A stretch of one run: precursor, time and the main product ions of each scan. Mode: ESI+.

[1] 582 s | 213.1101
++++ (above 70% of base peak): 213.111. +++ (30-70%): 128.005. ++ (10-30%): 84.962; 139.097; 164.920; 166.954; 197.890; 199.180. + (below 10%): 57.069; 184.974.

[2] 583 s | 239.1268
++++ (above 70% of base peak): 239.126. +++ (30-70%): 160.941; 160.991; 174.937. ++ (10-30%): 57.068; 84.960; 122.915; 163.019; 164.081; 171.868; 181.084; 192.962; 194.054; 203.023. + (below 10%): 134.908; 141.022; 143.039; 148.083; 181.025; 182.028; 188.938; 206.921.

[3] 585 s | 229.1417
++++ (above 70% of base peak): 84.959. +++ (30-70%): 162.937; 229.138. ++ (10-30%): 67.053; 74.931; 106.980; 136.930; 150.976; 152.078; 167.914; 177.950; 182.974; 192.993; 193.123; 196.920; 197.064; 210.999; 211.069. + (below 10%): 99.011; 165.060; 183.063; 210.883.

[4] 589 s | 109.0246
++++ (above 70% of base peak): 109.023. +++ (30-70%): 76.927; 79.013; 100.006. ++ (10-30%): 90.979. + (below 10%): 67.052; 74.931; 81.069; 90.958; 92.985; 93.072; 100.051.

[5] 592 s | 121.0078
++++ (above 70% of base peak): 88.954. +++ (30-70%): 121.007. ++ (10-30%): 103.009. + (below 10%): 72.984; 75.003; 84.960; 86.951; 89.003; 90.931; 90.995; 91.031; 92.902; 93.012; 93.970; 102.976; 103.038; 104.934; 104.963; 106.963.

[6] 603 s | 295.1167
++++ (above 70% of base peak): 295.113. +++ (30-70%): 84.959; 88.980; 126.972; 212.948; 219.891; 227.895; 230.957; 234.147; 244.977; 245.049; 258.952; 260.973; 262.991. ++ (10-30%): 137.083; 165.026; 199.871; 216.950; 230.912; 231.891; 245.249; 277.018.

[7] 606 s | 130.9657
++++ (above 70% of base peak): 84.960. +++ (30-70%): 130.965. ++ (10-30%): 73.064. + (below 10%): 70.073; 73.000; 86.971; 98.983; 100.940; 100.957; 102.944; 105.962.

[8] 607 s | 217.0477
++++ (above 70% of base peak): 84.960. +++ (30-70%): 127.005; 152.982; 166.996. ++ (10-30%): 69.071; 76.927; 118.916; 118.946; 136.935; 140.952; 148.951; 159.029; 168.919; 170.935; 173.023; 181.015; 184.912. + (below 10%): 127.957; 156.890; 160.961; 184.951; 198.954.

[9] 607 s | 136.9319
++++ (above 70% of base peak): 136.932. ++ (10-30%): 119.009. + (below 10%): 76.927; 86.954; 86.964; 90.949; 104.939; 108.988; 118.985.

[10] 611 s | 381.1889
++++ (above 70% of base peak): 267.122; 381.191. ++ (10-30%): 83.083; 122.072; 136.079; 165.052; 173.097; 175.105; 176.110; 179.104; 207.098; 209.079; 255.121; 293.142; 299.851; 301.108; 304.839; 307.152; 320.205; 326.912; 327.335; 348.956.

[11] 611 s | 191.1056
++++ (above 70% of base peak): 191.105. ++ (10-30%): 144.984. + (below 10%): 101.058; 101.079; 131.106; 134.941; 158.929; 159.032; 159.048; 159.124; 172.931; 172.985; 173.928; 174.043; 174.931.

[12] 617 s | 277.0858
++++ (above 70% of base peak): 277.087. ++ (10-30%): 81.070; 162.936; 204.941; 205.940; 214.943; 217.118; 220.925; 224.911; 240.952; 258.954. + (below 10%): 61.935; 124.990; 198.885; 212.875; 212.946; 222.913; 226.898; 233.079; 240.927; 241.071; 258.897.

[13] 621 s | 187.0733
++++ (above 70% of base peak): 136.930; 138.982. +++ (30-70%): 68.982; 98.987; 113.044; 124.965; 143.087; 150.991; 154.978. ++ (10-30%): 74.928; 82.958; 84.958; 85.011; 110.988; 139.180; 140.988; 142.935; 168.990. + (below 10%): 113.092; 122.951; 143.131; 151.024.

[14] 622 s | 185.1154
++++ (above 70% of base peak): 120.954; 122.969; 136.985; 152.980. +++ (30-70%): 105.009; 152.906; 167.050. ++ (10-30%): 88.956; 99.082; 102.945; 104.957; 112.967; 121.006; 125.030; 135.021; 156.885; 166.996. + (below 10%): 55.016; 59.008; 123.018; 137.141; 153.076.

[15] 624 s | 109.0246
++++ (above 70% of base peak): 109.025. ++ (10-30%): 76.928; 79.013. + (below 10%): 84.958; 85.927; 90.960; 107.005.

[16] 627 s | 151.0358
++++ (above 70% of base peak): 103.014. +++ (30-70%): 86.962; 133.026. ++ (10-30%): 84.960; 88.999; 116.932; 119.007. + (below 10%): 58.960; 68.981; 69.034; 69.068; 73.004; 82.961; 88.969; 88.978; 100.955; 102.971; 107.084; 118.970; 121.010; 122.928; 136.098.

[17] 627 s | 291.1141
++++ (above 70% of base peak): 245.107. +++ (30-70%): 157.055; 201.081. ++ (10-30%): 113.027. + (below 10%): 84.960; 84.996; 111.013; 118.087; 145.016; 182.152; 194.964; 198.940; 204.909; 209.044; 220.912; 226.906; 233.114; 234.997; 237.025; 272.261; 273.262; 291.111.

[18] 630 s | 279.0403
++++ (above 70% of base peak): 84.960; 279.041. +++ (30-70%): 199.000; 221.864; 242.936. ++ (10-30%): 88.949; 120.966; 124.062; 130.978; 189.027; 193.078; 201.083; 214.914; 214.940; 226.883; 260.942. + (below 10%): 98.973; 120.084; 140.915; 186.931; 228.904; 260.975.

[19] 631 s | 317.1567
++++ (above 70% of base peak): 317.158. +++ (30-70%): 273.150. ++ (10-30%): 61.040; 131.088; 255.134. + (below 10%): 84.081; 84.956; 127.954; 159.074; 178.932; 195.027; 215.061; 220.882; 227.059; 236.979; 241.055; 252.931; 254.009; 255.177; 266.925; 266.983; 271.097.

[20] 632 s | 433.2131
++++ (above 70% of base peak): 433.213. +++ (30-70%): 245.107. ++ (10-30%): 201.081. + (below 10%): 84.956; 86.096; 88.980; 123.079; 145.048; 153.021; 217.047; 227.060; 233.082; 271.116; 275.164; 294.973; 297.041; 312.878; 328.986; 383.877; 386.994; 396.901; 408.651.

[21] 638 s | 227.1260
++++ (above 70% of base peak): 84.960. +++ (30-70%): 153.023; 194.859; 195.096; 209.051. ++ (10-30%): 83.020; 85.962; 101.008; 164.928; 167.109; 191.039; 194.932; 198.911. + (below 10%): 80.946; 84.992; 118.951; 123.082; 161.037; 165.080; 172.929; 195.935; 198.939.

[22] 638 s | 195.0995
++++ (above 70% of base peak): 84.960. ++ (10-30%): 116.932; 132.936; 135.046; 163.038; 168.073. + (below 10%): 84.994; 85.004; 85.027; 111.079; 122.056; 132.973; 134.856; 144.962; 147.020; 150.963; 160.961; 164.063; 167.909; 176.963.

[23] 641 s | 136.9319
++++ (above 70% of base peak): 136.932. ++ (10-30%): 119.010. + (below 10%): 54.994; 75.004; 90.949; 98.987; 103.007; 106.946; 108.970; 118.921; 118.988; 128.038; 134.941.

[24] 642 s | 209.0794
++++ (above 70% of base peak): 84.959. +++ (30-70%): 75.007; 125.096; 130.967; 148.966. ++ (10-30%): 74.931; 123.052; 128.946; 164.945; 166.939; 172.961; 176.961; 181.919; 190.940. + (below 10%): 148.919; 156.958; 158.979; 161.035; 162.905; 169.136; 177.071; 190.905.

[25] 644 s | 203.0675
++++ (above 70% of base peak): 152.980. +++ (30-70%): 84.959. ++ (10-30%): 83.021; 122.971; 136.986; 138.965; 139.919; 166.998; 168.921; 185.000. + (below 10%): 56.961; 58.960; 81.950; 113.981; 116.928; 134.938; 139.061; 147.011; 170.954; 170.996; 174.933; 185.045.

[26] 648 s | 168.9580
++++ (above 70% of base peak): 136.932. +++ (30-70%): 151.035; 168.958. ++ (10-30%): 153.060; 159.923; 159.947. + (below 10%): 84.967; 106.992; 118.923; 119.011; 133.036; 133.057; 136.968; 137.170; 138.981; 141.006; 150.986; 151.109; 151.832; 152.036; 154.979; 159.993.

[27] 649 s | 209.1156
++++ (above 70% of base peak): 84.959; 164.943; 209.114. +++ (30-70%): 95.088; 125.081; 133.027; 145.102; 164.892; 165.947; 176.929; 176.965. ++ (10-30%): 147.003; 158.977; 161.037; 161.099; 164.074; 164.108; 164.918; 188.965; 190.946; 190.963; 200.954.

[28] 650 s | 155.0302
++++ (above 70% of base peak): 123.004. +++ (30-70%): 155.029. ++ (10-30%): 122.929. + (below 10%): 56.939; 84.963; 85.072; 98.097; 107.026; 109.101; 122.966; 123.047; 137.028; 137.095; 138.951.

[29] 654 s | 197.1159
++++ (above 70% of base peak): 197.115. ++ (10-30%): 164.971; 179.069. + (below 10%): 83.022; 118.988; 123.113; 132.886; 150.966; 152.933; 162.990; 164.201; 164.925; 164.952; 165.022; 165.052; 178.958; 179.031; 191.155.

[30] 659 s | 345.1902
++++ (above 70% of base peak): 345.190. ++ (10-30%): 176.995; 270.907; 273.877; 276.944; 285.890; 294.919; 303.861; 308.895; 327.097. + (below 10%): 166.021; 170.947; 184.145; 209.084; 259.854; 260.852; 265.922; 266.922; 266.942; 276.909; 280.944; 299.086.

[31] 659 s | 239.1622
++++ (above 70% of base peak): 239.162. ++ (10-30%): 145.031; 165.089; 174.953; 206.888; 221.085. + (below 10%): 84.958; 146.940; 149.864; 164.949; 175.024; 192.071; 210.908; 220.922; 221.112.

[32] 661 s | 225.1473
++++ (above 70% of base peak): 225.149. +++ (30-70%): 84.958; 147.958; 167.057. ++ (10-30%): 148.904; 150.917; 160.936; 161.016; 174.956; 189.092; 194.911. + (below 10%): 160.966; 160.997; 161.814; 189.123; 192.937; 195.824; 207.034.

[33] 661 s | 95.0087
++++ (above 70% of base peak): 95.009. ++ (10-30%): 85.988. + (below 10%): 60.986; 62.948; 64.997; 76.986; 86.034; 92.992.

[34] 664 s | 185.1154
++++ (above 70% of base peak): 136.985; 166.998. +++ (30-70%): 120.953; 121.006; 135.022; 152.979. ++ (10-30%): 56.965; 61.039; 83.013; 88.936; 88.980; 110.960; 112.020; 112.920; 121.064; 123.041; 129.010; 138.964; 140.920; 167.109; 185.115. + (below 10%): 95.084.

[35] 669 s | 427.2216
++++ (above 70% of base peak): 359.234. +++ (30-70%): 359.735. ++ (10-30%): 370.226. + (below 10%): 88.978; 90.976; 225.080; 338.676; 350.226; 362.246; 362.738; 367.673; 372.206; 372.710; 378.201; 378.711; 381.213; 386.198; 386.226; 394.217; 395.695; 404.677; 418.186.

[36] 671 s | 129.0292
++++ (above 70% of base peak): 129.031. ++ (10-30%): 97.004; 100.932. + (below 10%): 56.944; 66.995; 68.981; 76.998; 83.081; 83.091; 84.962; 88.026; 96.083; 96.948; 97.050; 101.061; 109.021; 113.042.

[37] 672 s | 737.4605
++++ (above 70% of base peak): 701.482; 737.456. ++ (10-30%): 145.100; 715.344; 717.458. + (below 10%): 83.048; 136.060; 139.075; 153.095; 176.018; 239.130; 286.174; 304.193; 316.185; 617.420; 625.267; 630.545; 654.599; 656.344; 668.078; 683.474; 702.494.

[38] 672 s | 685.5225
++++ (above 70% of base peak): 685.522. + (below 10%): 80.949; 86.098; 95.085; 107.047; 145.104; 245.150; 251.060; 254.076; 292.159; 311.040; 319.135; 483.176; 501.133; 521.212; 556.896; 560.888; 589.894; 607.053; 613.342; 648.175; 673.930.

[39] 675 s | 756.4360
++++ (above 70% of base peak): 756.435. ++ (10-30%): 718.460. + (below 10%): 95.050; 116.054; 123.083; 146.985; 204.127; 221.119; 245.127; 366.987; 393.186; 457.250; 485.174; 517.270; 605.558; 633.395; 697.474; 697.875; 719.306; 719.467; 720.466; 736.373.

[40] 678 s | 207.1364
++++ (above 70% of base peak): 84.959; 156.972. +++ (30-70%): 76.931; 88.976; 128.966; 129.001; 130.977; 134.918; 148.948; 170.935; 175.025; 192.862. ++ (10-30%): 81.071; 132.882; 151.029; 160.989; 175.120; 178.958; 196.936. + (below 10%): 175.139.

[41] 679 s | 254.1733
++++ (above 70% of base peak): 222.147. ++ (10-30%): 84.959; 191.946; 254.174. + (below 10%): 91.052; 91.982; 126.972; 142.982; 148.083; 189.918; 190.910; 207.926; 215.984; 236.092; 238.858.

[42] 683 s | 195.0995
++++ (above 70% of base peak): 84.960. +++ (30-70%): 142.949. ++ (10-30%): 134.905; 147.024; 148.022; 167.014; 177.033; 195.098. + (below 10%): 85.103; 116.933; 119.008; 132.903; 136.045; 142.994; 148.960; 159.120; 176.959.

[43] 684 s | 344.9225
++++ (above 70% of base peak): 344.922. ++ (10-30%): 195.098. + (below 10%): 176.996; 221.065; 269.092; 280.873; 285.034; 294.922; 295.006; 298.994; 311.933; 312.888; 312.921; 312.961; 312.993; 313.061; 313.097; 325.135; 326.941; 327.084; 332.892; 336.347.

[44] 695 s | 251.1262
++++ (above 70% of base peak): 93.058. +++ (30-70%): 84.962; 198.895; 214.944; 251.127. ++ (10-30%): 100.937; 172.935; 173.012; 173.096; 173.956; 189.090; 200.964; 204.981; 224.035. + (below 10%): 85.007; 93.089; 174.984; 175.110; 186.869; 200.924; 201.033; 233.952.

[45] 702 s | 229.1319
++++ (above 70% of base peak): 229.130. ++ (10-30%): 173.066. + (below 10%): 86.990; 98.991; 134.969; 136.934; 173.200; 196.857; 196.957; 196.971; 196.999; 197.057; 197.242; 211.016; 211.130; 212.978; 220.960.

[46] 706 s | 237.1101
++++ (above 70% of base peak): 84.959. +++ (30-70%): 186.975; 216.944; 218.938. ++ (10-30%): 105.031; 106.937; 109.096; 118.955; 122.983; 128.953; 128.967; 137.002; 158.951; 158.981; 172.939; 173.958; 180.964; 192.938; 200.934; 204.891; 205.088; 219.122.

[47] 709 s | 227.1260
++++ (above 70% of base peak): 84.960; 227.125. +++ (30-70%): 109.098; 148.956; 194.969. ++ (10-30%): 95.012; 114.952; 134.944; 138.068; 144.935; 153.024; 176.921; 180.899; 194.934. + (below 10%): 85.004; 144.985; 149.000; 208.960.

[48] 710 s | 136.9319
++++ (above 70% of base peak): 136.932. ++ (10-30%): 90.949. + (below 10%): 76.930; 86.963; 88.995; 92.963; 92.985; 105.010; 109.009; 109.100; 112.034; 117.988; 118.921; 118.981; 120.970; 129.984.

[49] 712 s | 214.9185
++++ (above 70% of base peak): 214.918. ++ (10-30%): 150.968; 158.024; 159.033; 168.937; 170.926; 182.935; 182.960; 206.071. + (below 10%): 68.917; 111.113; 136.926; 140.915; 151.114; 174.998; 182.900; 183.008; 197.813; 205.765.

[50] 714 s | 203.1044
++++ (above 70% of base peak): 122.968; 152.979; 203.106. +++ (30-70%): 100.988; 115.008; 139.061; 171.002. ++ (10-30%): 81.975; 108.965; 109.961; 127.969; 150.951. + (below 10%): 115.056; 150.968; 153.192; 166.992.

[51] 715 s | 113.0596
++++ (above 70% of base peak): 55.018. +++ (30-70%): 84.959. ++ (10-30%): 76.927; 77.004; 93.070; 94.988. + (below 10%): 55.056; 56.943; 82.983.

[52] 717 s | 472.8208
++++ (above 70% of base peak): 472.822. + (below 10%): 89.023; 422.787; 445.297; 463.315; 463.813.

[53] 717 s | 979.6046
++++ (above 70% of base peak): 979.603. ++ (10-30%): 943.626. + (below 10%): 81.068; 121.029; 141.066; 143.086; 261.144; 291.098; 493.283; 573.950; 601.328; 639.661; 679.380; 739.446; 817.494; 859.576; 865.807; 905.701; 925.666; 944.644; 946.539.

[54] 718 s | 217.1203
++++ (above 70% of base peak): 84.960; 134.893. +++ (30-70%): 90.977; 127.006; 134.977; 152.910; 166.994; 185.009; 202.984; 217.123. ++ (10-30%): 110.942; 136.983; 170.932. + (below 10%): 127.065; 135.009; 153.050; 167.054; 173.855; 199.111.

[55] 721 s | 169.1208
++++ (above 70% of base peak): 118.920; 136.932. +++ (30-70%): 103.015; 119.009; 133.023. ++ (10-30%): 60.988; 88.995; 90.948; 95.084; 97.966; 109.102; 116.936; 121.014. + (below 10%): 60.935; 77.036; 81.068; 84.959; 103.932; 107.007; 119.087; 122.947; 137.007.

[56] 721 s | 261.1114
++++ (above 70% of base peak): 261.110. ++ (10-30%): 100.111; 142.949; 146.117; 155.069; 200.886; 206.927; 207.031; 210.153. + (below 10%): 56.963; 128.989; 146.175; 154.888; 156.888; 172.000; 189.026; 200.934; 207.983; 213.173; 224.930.

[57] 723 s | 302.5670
++++ (above 70% of base peak): 210.148; 269.969. +++ (30-70%): 93.071; 154.123; 209.164; 238.936; 260.879; 284.053; 284.894; 285.075. ++ (10-30%): 53.036; 182.155; 183.013; 234.911; 260.212; 270.915; 271.161; 285.204; 299.042.

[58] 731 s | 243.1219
++++ (above 70% of base peak): 55.018. +++ (30-70%): 113.059; 192.938. ++ (10-30%): 84.962; 166.940; 187.884. + (below 10%): 97.096; 100.992; 105.070; 125.057; 126.965; 128.985; 132.969; 162.908; 169.052; 175.933; 181.091; 185.117; 190.944; 196.915; 207.135; 210.949.

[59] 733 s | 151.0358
++++ (above 70% of base peak): 151.036. ++ (10-30%): 86.965; 88.979; 118.989; 133.028. + (below 10%): 84.959; 89.014; 100.957; 102.974; 103.014; 116.984; 118.961; 119.007; 119.045; 119.983; 122.941; 122.966; 133.099; 134.973.

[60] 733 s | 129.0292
++++ (above 70% of base peak): 97.004. +++ (30-70%): 56.943. ++ (10-30%): 55.054; 58.970; 69.067; 76.997; 79.014; 83.009; 84.959; 85.026. + (below 10%): 55.932; 56.967; 58.064; 68.983; 69.088; 95.010; 109.024.

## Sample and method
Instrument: 6545 Q-TOF LC/MS
Sample: run type: blank
Data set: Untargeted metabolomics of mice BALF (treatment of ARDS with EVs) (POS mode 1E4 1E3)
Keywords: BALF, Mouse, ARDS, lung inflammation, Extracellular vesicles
